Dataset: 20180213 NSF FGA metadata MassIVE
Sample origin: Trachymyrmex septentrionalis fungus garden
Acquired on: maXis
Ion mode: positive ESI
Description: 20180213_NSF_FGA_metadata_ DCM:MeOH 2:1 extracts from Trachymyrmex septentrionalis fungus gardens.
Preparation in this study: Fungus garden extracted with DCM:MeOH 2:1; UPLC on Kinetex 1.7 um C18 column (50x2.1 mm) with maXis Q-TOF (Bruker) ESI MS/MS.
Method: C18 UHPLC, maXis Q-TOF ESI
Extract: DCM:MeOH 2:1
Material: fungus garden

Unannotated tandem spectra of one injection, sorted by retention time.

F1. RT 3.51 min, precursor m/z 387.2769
107.089   16
115.961   16
119.084   18
120.100   15
135.075   21
138.888   23
142.123   20
178.089   33
178.119   259
184.157   21
195.095   21
203.242   16
205.089   48
205.128   1000
206.130   123
212.102   23
213.134   15
246.167   16
275.158   18
286.817   19
313.124   16
333.109   25

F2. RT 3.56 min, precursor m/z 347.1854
119.051   199
145.070   177
164.111   153
181.107   160
185.096   424
197.093   292
197.136   171
200.116   197
202.105   186
203.109   965
204.117   183
219.103   163
224.143   176
225.127   283
243.152   207
249.160   163
250.152   155
265.152   357
283.171   1000
288.196   230
302.191   158
311.194   172

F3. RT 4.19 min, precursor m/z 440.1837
95.090   518
97.108   418
109.100   406
112.084   234
121.103   185
137.100   352
137.135   326
139.110   272
141.098   235
147.122   188
158.110   192
165.132   645
179.183   352
203.183   630
221.194   554
222.198   290
239.187   223
239.210   745
262.062   203
265.145   190
314.235   1000
360.250   243

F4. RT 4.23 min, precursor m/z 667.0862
289.001   20
415.959   19
455.982   21
475.980   23
477.860   21
477.924   19
477.983   33
539.869   22
539.997   90
541.007   22
541.081   22
557.940   27
557.973   21
558.028   45
621.876   368
621.932   447
622.019   1000
622.885   57
622.942   74
623.026   141
623.065   99
624.021   23

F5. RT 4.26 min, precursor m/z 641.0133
107.088   562
171.160   425
226.096   373
238.130   378
348.877   416
378.115   369
390.404   326
477.962   425
517.990   494
544.524   373
546.925   369
556.019   438
560.330   631
561.979   339
591.165   399
601.973   1000
602.044   949
603.085   335
604.091   356
613.583   455
639.352   438
641.008   395

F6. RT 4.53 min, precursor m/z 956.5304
287.077   64
423.366   78
435.268   72
435.322   265
436.282   66
437.320   66
453.282   223
453.340   1000
454.341   302
455.296   80
455.356   76
471.358   260
472.357   153
495.257   70
611.371   72
629.391   64
647.043   66
654.294   62
745.385   58
807.391   58
820.159   66
893.896   70

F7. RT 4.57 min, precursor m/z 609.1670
127.043   148
136.088   142
147.046   480
148.050   149
192.140   154
211.086   126
218.090   113
256.051   130
301.041   474
301.087   1000
302.057   466
309.153   124
335.158   108
347.377   146
355.971   129
356.127   130
403.249   108
436.289   110
439.209   143
465.239   127
467.210   132
588.229   170

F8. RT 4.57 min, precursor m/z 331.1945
132.099   97
143.083   152
145.067   207
157.094   151
159.080   246
171.075   265
171.109   126
171.120   141
187.131   96
194.123   96
203.105   1000
204.074   98
204.096   93
204.119   185
215.052   141
215.104   387
224.119   112
239.124   141
240.156   95
267.174   229
286.185   97
313.183   299

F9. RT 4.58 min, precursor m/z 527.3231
107.082   188
111.081   238
131.095   158
153.090   172
173.092   147
185.139   167
187.151   254
191.131   135
195.174   146
203.141   139
211.138   158
246.925   192
256.213   172
315.056   133
363.201   178
371.207   160
397.214   137
409.216   135
417.073   133
466.308   142
482.229   252
527.325   1000

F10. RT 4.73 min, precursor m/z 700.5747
137.099   193
147.045   1000
148.051   189
218.114   178
313.131   212
326.828   193
362.209   210
387.217   182
390.072   275
399.044   206
444.222   178
488.078   180
531.044   172
567.217   278
568.169   186
615.058   417
615.101   313
616.092   199
622.050   301
644.020   242
651.110   172
697.297   180

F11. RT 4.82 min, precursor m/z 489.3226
145.102   155
150.070   141
153.057   155
163.069   174
170.811   165
173.130   167
177.090   1000
178.097   219
187.077   137
187.105   223
187.151   152
201.165   152
211.110   140
245.116   212
254.171   155
257.234   151
271.224   144
285.144   163
296.212   227
314.213   135
351.234   160
425.314   176

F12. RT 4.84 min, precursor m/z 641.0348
131.075   155
136.919   172
211.100   154
249.994   227
299.004   131
307.221   139
329.669   163
337.094   195
455.996   176
475.002   129
485.336   193
494.139   165
559.472   137
561.249   142
580.254   230
583.222   183
599.989   127
602.032   1000
603.197   150
621.289   139
621.997   139
639.348   129

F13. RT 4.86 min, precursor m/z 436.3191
112.037   794
147.124   627
187.988   794
192.094   892
195.116   735
214.923   657
249.096   921
251.138   696
274.971   676
281.213   853
283.205   686
284.048   971
290.212   1000
298.183   637
298.227   549
299.209   480
303.167   588
339.198   608
349.174   539
358.359   627
434.144   755
434.519   559

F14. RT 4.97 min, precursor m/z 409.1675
110.987   165
156.073   75
173.099   123
201.056   147
203.107   131
227.127   128
236.935   110
237.095   129
250.187   91
261.208   118
268.166   165
303.171   89
315.253   182
321.212   77
321.240   125
323.213   153
324.218   89
327.235   85
359.257   89
360.265   141
389.191   81
409.165   1000

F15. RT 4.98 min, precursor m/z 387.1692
95.085   60
105.073   1000
106.071   158
107.060   83
111.044   161
119.068   83
121.065   47
122.079   52
129.049   67
129.066   48
134.917   61
147.074   59
164.123   71
181.038   52
183.071   70
195.150   57
209.938   45
241.957   58
249.121   76
349.087   51
361.268   61
371.275   54

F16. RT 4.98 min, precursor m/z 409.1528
105.065   470
109.114   711
133.110   470
145.098   698
147.091   530
151.974   342
165.085   1000
179.051   181
207.948   268
230.164   221
239.182   409
258.068   859
263.287   557
289.095   785
290.118   463
290.185   376
315.234   543
342.242   362
352.167   322
352.938   255
382.828   436

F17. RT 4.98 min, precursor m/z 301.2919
171.042   40
182.101   50
183.169   103
183.218   67
194.085   87
194.955   73
229.114   61
240.236   1000
241.048   37
241.240   241
252.316   36
255.083   38
256.175   40
299.170   31

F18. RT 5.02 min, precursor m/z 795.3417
136.920   152
145.043   129
177.043   145
187.021   148
214.979   202
271.129   139
285.000   146
287.053   150
353.044   146
360.264   161
383.167   152
385.970   137
409.172   1000
441.136   177
451.999   146
499.278   146
573.279   184
588.174   307
672.225   262
695.237   146
711.942   318
729.934   202

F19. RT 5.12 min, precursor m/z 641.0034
109.085   112
280.131   112
331.007   138
385.116   101
387.013   110
419.290   133
512.372   100
535.379   91
539.111   98
547.277   91
577.226   104
579.267   101
581.932   129
582.033   93
601.928   318
602.030   1000
603.026   209
604.354   99
605.299   104
619.972   95
639.406   150
640.994   141

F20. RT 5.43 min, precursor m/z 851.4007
119.097   31
120.095   28
130.071   23
147.041   20
186.033   21
339.117   25
415.203   26
417.259   24
418.704   20
437.156   1000
437.216   691
438.158   249
438.223   177
438.265   174
439.178   55
439.250   37
471.025   28
491.227   23
498.888   23
525.002   20
662.516   21
712.831   25

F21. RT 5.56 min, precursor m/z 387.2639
141.086   527
151.061   419
184.137   760
186.048   326
195.122   1000
231.028   574
234.118   372
261.205   550
286.181   535
303.193   442
308.152   473
311.953   318
331.120   519
347.172   636
353.119   209
354.166   581
360.797   318

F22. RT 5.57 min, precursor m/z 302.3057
156.170   455
170.101   606
172.025   455
201.080   583
202.077   538
205.993   674
207.039   1000
217.063   523
220.843   447
231.124   326
241.170   848
243.079   651
255.207   720
257.266   545
258.319   507
268.298   326
269.904   220

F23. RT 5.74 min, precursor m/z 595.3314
111.077   97
202.102   97
235.081   142
261.083   113
305.058   91
317.149   816
318.129   105
318.166   333
335.153   1000
336.157   212
338.145   109
353.176   124
354.214   96
385.321   104
391.224   99
393.312   96
407.229   96
409.722   140
427.139   100
437.068   95
528.172   99
540.327   101

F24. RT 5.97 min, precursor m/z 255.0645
121.038   146
133.027   99
135.060   91
153.063   87
163.123   79
171.031   81
171.078   135
181.071   258
183.093   91
185.057   107
197.042   78
199.082   123
209.064   251
212.050   75
225.893   86
227.031   76
227.067   294
227.096   285
228.037   130
228.083   77
234.942   75
255.068   1000

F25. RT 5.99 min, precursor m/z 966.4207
190.165   525
209.017   506
213.133   562
238.132   370
244.114   401
319.803   562
434.186   389
464.301   389
469.259   902
498.361   506
550.220   445
619.047   463
644.021   451
659.066   426
716.393   370
846.377   605
861.273   389
874.522   445
906.404   1000
907.396   488
910.933   574
911.315   500

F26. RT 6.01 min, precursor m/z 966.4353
245.184   82
321.215   97
345.234   116
347.204   85
409.243   89
437.141   130
461.042   132
471.233   97
499.079   96
517.065   122
526.301   91
546.313   126
632.403   132
666.415   95
678.750   124
787.092   86
805.029   81
816.523   91
846.371   139
906.412   407
907.400   128
966.423   1000

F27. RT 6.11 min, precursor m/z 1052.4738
239.100   521
286.169   603
291.115   692
335.181   719
341.201   425
371.255   466
376.200   850
396.264   678
405.165   527
415.256   664
419.040   459
510.314   555
515.716   466
527.276   562
694.323   418
748.398   459
828.268   740
851.692   808
895.136   514
972.443   425
992.456   973
993.504   1000

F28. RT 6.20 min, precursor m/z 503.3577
134.074   46
163.137   54
171.109   44
183.123   57
190.996   42
254.911   43
257.098   49
267.086   39
275.122   36
277.123   41
285.005   39
285.262   49
301.008   32
315.190   35
349.254   47
394.362   61
424.824   49
446.110   36
457.234   37
457.992   52
501.275   45
503.350   1000

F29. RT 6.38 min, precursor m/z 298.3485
105.066   250
109.110   1000
125.083   306
138.842   648
149.129   759
155.080   972
158.189   916
173.888   935
178.882   889
183.055   611
186.212   759
209.118   704
215.121   519
218.805   602
236.960   713
250.937   833
274.819   685
279.073   500
282.280   889

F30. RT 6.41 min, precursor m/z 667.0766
163.154   30
186.959   32
226.162   29
245.144   36
279.058   31
290.938   35
330.179   29
396.250   43
424.682   29
455.966   29
456.031   31
475.994   37
477.986   62
489.180   46
539.987   56
540.025   136
558.025   75
558.065   31
621.888   30
622.038   1000
623.043   214
624.033   59

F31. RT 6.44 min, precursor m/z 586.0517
149.021   187
181.094   124
211.103   163
267.938   161
271.975   161
302.277   145
309.198   106
318.293   149
331.140   134
346.921   128
349.977   171
372.128   114
386.065   128
415.254   130
452.231   106
456.010   242
461.131   134
511.214   151
530.383   120
558.026   1000
583.015   145
586.055   187

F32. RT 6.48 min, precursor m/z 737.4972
145.098   157
171.069   143
210.115   130
274.850   151
310.686   137
315.170   203
319.211   118
343.201   170
354.302   126
365.111   176
377.243   180
379.252   130
380.249   1000
381.209   141
381.245   360
387.309   157
395.189   155
471.716   375
529.376   182
533.195   135
555.390   157
565.238   128

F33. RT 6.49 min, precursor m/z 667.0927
151.125   28
157.106   53
165.927   46
187.147   38
201.159   38
208.121   35
303.164   46
347.705   31
380.247   35
394.156   39
415.965   31
478.019   64
539.971   42
540.023   127
557.999   39
558.104   33
607.067   31
622.032   1000
622.984   71
623.036   180
624.064   78
665.391   33

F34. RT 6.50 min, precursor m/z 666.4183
189.148   55
191.055   44
206.935   46
220.993   47
245.034   44
290.917   50
395.931   42
470.809   42
477.978   47
539.949   86
539.990   65
542.960   46
621.933   122
622.031   1000
622.936   44
622.997   169
623.045   118
624.035   65
624.156   56
634.172   51
651.167   43
666.413   315

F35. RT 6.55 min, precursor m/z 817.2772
181.094   39
215.021   17
290.062   18
291.061   171
292.066   38
308.078   30
309.073   1000
310.076   231
311.092   26
321.077   60
322.079   17
399.120   162
400.122   62
400.163   18
401.116   17
427.114   39
445.119   22
563.169   32
585.143   18
703.182   51
703.250   38
817.266   23

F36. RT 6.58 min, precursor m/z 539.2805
105.069   239
133.105   226
137.063   226
155.072   177
159.122   192
165.092   782
166.089   182
166.109   229
167.072   154
183.104   974
187.107   235
202.113   156
210.148   158
225.115   1000
257.149   184
277.177   173
285.146   248
307.130   239
423.250   154
427.170   214
479.283   182
539.288   248

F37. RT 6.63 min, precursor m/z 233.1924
105.070   102
121.077   67
131.078   77
133.070   163
134.062   98
147.107   206
149.104   222
160.140   67
161.105   344
162.137   72
174.108   90
187.121   74
189.173   89
201.113   149
202.094   62
202.137   53
203.140   140
203.172   38
217.155   1000
217.237   121
218.150   173
218.168   163

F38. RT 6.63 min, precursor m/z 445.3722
97.097   343
107.082   174
135.114   296
147.111   194
157.090   200
163.109   193
173.094   630
175.111   1000
181.095   233
191.102   551
211.156   196
217.154   178
256.173   167
269.183   334
273.173   167
275.199   166
287.200   424
288.205   178
409.331   336
409.374   246
427.346   420
428.353   228

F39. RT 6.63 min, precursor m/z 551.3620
97.109   1000
131.035   636
145.096   654
161.129   907
195.094   626
199.069   570
202.125   879
223.155   804
230.130   785
245.236   664
249.150   869
269.143   626
340.022   589
361.282   645
369.117   860
422.881   673
438.147   935
445.846   551
497.276   673
531.359   589
532.435   822
532.675   673

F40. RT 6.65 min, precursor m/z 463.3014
133.099   125
137.121   125
186.072   137
191.081   92
216.111   110
232.778   102
232.970   107
235.064   83
250.141   96
261.935   89
288.096   107
292.141   212
339.136   119
339.173   171
347.180   77
351.030   140
393.162   149
394.185   71
405.228   69
417.194   116
461.329   93
463.308   1000

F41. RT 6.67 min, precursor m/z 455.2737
133.072   746
149.102   577
151.033   1000
173.123   569
177.167   631
184.106   739
185.088   600
189.118   739
200.135   654
212.871   662
217.199   731
236.150   546
265.099   877
270.141   669
286.085   723
313.245   846
344.962   546
349.329   539
360.235   616
375.173   562
393.222   777
396.307   546

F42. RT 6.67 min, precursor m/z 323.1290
131.041   124
139.024   129
147.016   147
149.045   168
177.029   347
191.075   107
191.105   94
194.056   103
201.058   137
204.030   149
205.034   120
219.070   1000
220.060   229
220.085   239
221.073   126
224.184   131
237.045   129
251.190   134
293.213   103
321.142   87
321.266   90
323.127   359

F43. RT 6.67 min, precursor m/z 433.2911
95.085   127
111.047   174
120.976   136
131.082   156
133.068   203
160.114   145
172.112   114
173.123   1000
177.098   183
184.121   149
185.113   111
185.133   347
201.130   182
207.126   118
215.097   145
225.040   152
225.103   138
235.136   138
273.039   171
273.170   156
375.298   118
412.289   118

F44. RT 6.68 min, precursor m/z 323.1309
121.064   84
136.036   103
145.064   143
165.021   108
167.082   125
170.965   167
176.951   156
177.022   224
192.232   51
192.945   51
193.028   70
195.021   163
209.109   76
218.815   67
219.066   1000
220.063   116
222.986   186
227.040   148
251.117   182
256.069   70
278.162   70

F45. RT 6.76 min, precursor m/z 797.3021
161.062   75
184.073   48
215.025   48
236.166   54
291.065   160
291.113   57
309.078   1000
310.079   266
311.088   59
321.078   156
330.176   47
331.066   55
381.153   63
399.115   124
399.172   85
400.146   63
407.154   62
411.188   58
427.120   126
543.206   53
543.240   57
594.202   48

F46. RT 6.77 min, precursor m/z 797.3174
142.944   48
173.104   49
197.968   51
203.023   49
215.034   83
218.123   53
238.972   62
291.024   59
291.067   201
293.013   52
309.077   1000
310.080   389
318.012   56
321.039   51
356.154   60
399.120   66
400.124   93
493.105   50
543.202   53
555.274   65
683.217   89
795.546   54

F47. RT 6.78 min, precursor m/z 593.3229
105.067   1000
128.026   532
155.082   476
157.076   683
207.092   596
247.208   714
253.197   627
302.157   532
358.028   596
366.199   762
370.181   564
394.163   548
437.276   524
459.269   524
461.240   508
463.143   540
471.000   468
473.300   460
476.952   548
507.243   587
545.427   460
590.434   508

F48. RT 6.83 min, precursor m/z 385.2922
134.927   193
135.114   166
165.086   109
189.116   169
205.199   148
206.910   80
235.159   184
297.008   126
352.045   168
385.291   1000

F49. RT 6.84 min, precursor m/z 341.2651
99.059   431
105.067   500
113.059   1000
140.996   559
183.086   784
186.981   706
191.137   657
233.048   676
288.113   588
313.195   500

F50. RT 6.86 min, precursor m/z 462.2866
95.087   120
121.086   192
151.144   151
159.116   120
163.081   146
179.016   133
181.131   195
182.148   204
191.189   181
195.107   130
208.139   133
227.152   136
269.174   187
289.145   138
290.145   384
350.161   358
351.407   165
399.310   171
402.262   315
411.186   154
460.285   149
462.284   1000

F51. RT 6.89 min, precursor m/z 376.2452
138.118   187
143.083   285
151.062   227
164.102   763
178.997   146
209.994   153
227.119   261
240.086   197
264.122   1000
265.116   159
287.188   187
311.297   244
316.222   434
317.222   173
331.215   339
368.353   224

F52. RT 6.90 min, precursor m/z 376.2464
109.104   20
121.023   28
122.105   33
136.111   83
155.111   62
162.101   33
164.092   54
164.109   82
182.122   55
189.090   41
200.123   46
204.096   42
209.085   26
245.104   39
264.126   244
265.116   20
265.131   32
316.231   148
317.232   47
318.235   34
325.071   23
376.242   1000

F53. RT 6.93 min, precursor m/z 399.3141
97.066   773
116.972   709
122.001   489
159.962   482
161.124   503
184.074   567
186.959   667
195.074   1000
199.062   220
205.099   751
210.222   468
225.117   411
229.087   475
287.136   560
292.950   241
318.957   737
361.233   397
396.971   248

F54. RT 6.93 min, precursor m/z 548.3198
118.074   174
121.028   156
137.127   178
151.108   178
161.097   156
161.134   166
175.074   233
188.140   174
207.119   164
215.131   176
217.145   253
252.176   198
253.180   196
312.170   213
349.187   182
376.194   202
386.767   188
428.683   198
436.246   172
488.304   676
524.283   180
548.319   1000

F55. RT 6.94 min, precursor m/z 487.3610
109.061   84
123.078   76
125.085   59
159.121   92
163.110   87
183.120   64
187.145   65
195.099   71
202.074   104
213.174   97
225.121   67
249.169   81
250.123   93
253.204   82
308.157   56
329.125   60
336.216   58
356.309   59
369.314   79
374.282   61
423.328   59
487.361   1000

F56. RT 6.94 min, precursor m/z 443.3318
105.074   58
117.996   72
133.105   48
137.091   72
149.128   53
151.073   51
156.153   49
161.067   55
179.104   59
199.150   49
203.140   54
209.129   64
213.135   69
217.165   61
278.113   48
311.310   64
345.304   49
362.109   57
404.309   62
408.345   62
409.342   46
443.332   1000

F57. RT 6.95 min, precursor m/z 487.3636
137.086   837
147.115   806
157.057   674
163.070   847
173.096   674
192.107   826
200.892   1000
217.119   959
224.136   837
253.155   714
255.170   888
256.175   612
270.187   582
280.158   857
297.097   724
297.197   541
363.065   571
373.756   571
377.073   826
421.116   663
427.334   714
436.262   806

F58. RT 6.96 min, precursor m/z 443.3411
143.088   658
145.121   477
147.075   631
150.091   802
161.100   477
163.138   433
204.175   991
206.085   757
210.148   631
213.119   477
221.067   1000
241.131   550
242.056   333
265.058   595
273.161   541
293.251   577
331.103   856
399.178   567
399.734   585
409.343   666
441.359   640

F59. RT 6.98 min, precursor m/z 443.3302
119.070   60
121.103   104
131.083   66
149.077   96
155.037   69
161.139   122
171.079   53
173.136   51
194.191   76
203.168   80
225.165   65
226.135   76
235.071   50
235.205   62
243.142   55
267.142   83
269.183   51
331.105   50
341.286   56
408.378   53
423.351   54
443.334   1000

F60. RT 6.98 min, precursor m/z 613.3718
113.054   86
126.064   77
145.098   99
147.098   99
152.057   99
190.124   79
191.146   102
203.070   139
230.048   89
238.114   98
260.153   77
278.170   92
297.195   94
371.048   79
394.324   93
456.740   128
493.323   116
570.303   85
595.369   148
605.394   125
611.332   77
613.365   1000

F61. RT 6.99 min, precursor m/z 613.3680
117.961   124
127.040   115
200.137   127
204.049   127
215.204   133
224.121   182
260.169   262
278.183   133
280.161   127
300.219   89
347.264   110
359.051   152
487.209   104
493.209   107
511.323   100
557.246   96
558.027   113
579.355   182
594.404   116
595.375   96
610.478   112
613.377   1000

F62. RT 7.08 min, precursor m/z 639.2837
170.120   134
185.117   146
262.187   149
271.152   149
288.166   172
300.222   149
306.161   161
461.243   159
479.194   161
487.216   172
493.225   222
538.152   162
551.266   161
566.255   657
567.241   179
579.256   704
579.317   147
580.273   298
581.247   149
581.286   169
589.247   147
639.287   1000

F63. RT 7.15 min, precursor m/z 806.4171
121.096   754
159.123   493
184.068   746
256.954   514
266.170   478
312.135   486
312.257   616
313.217   920
329.107   522
422.247   522
451.025   536
459.338   565
468.198   703
495.219   652
515.119   529
575.526   790
626.322   514
627.706   1000
746.344   522
746.514   660
748.327   754
753.344   536
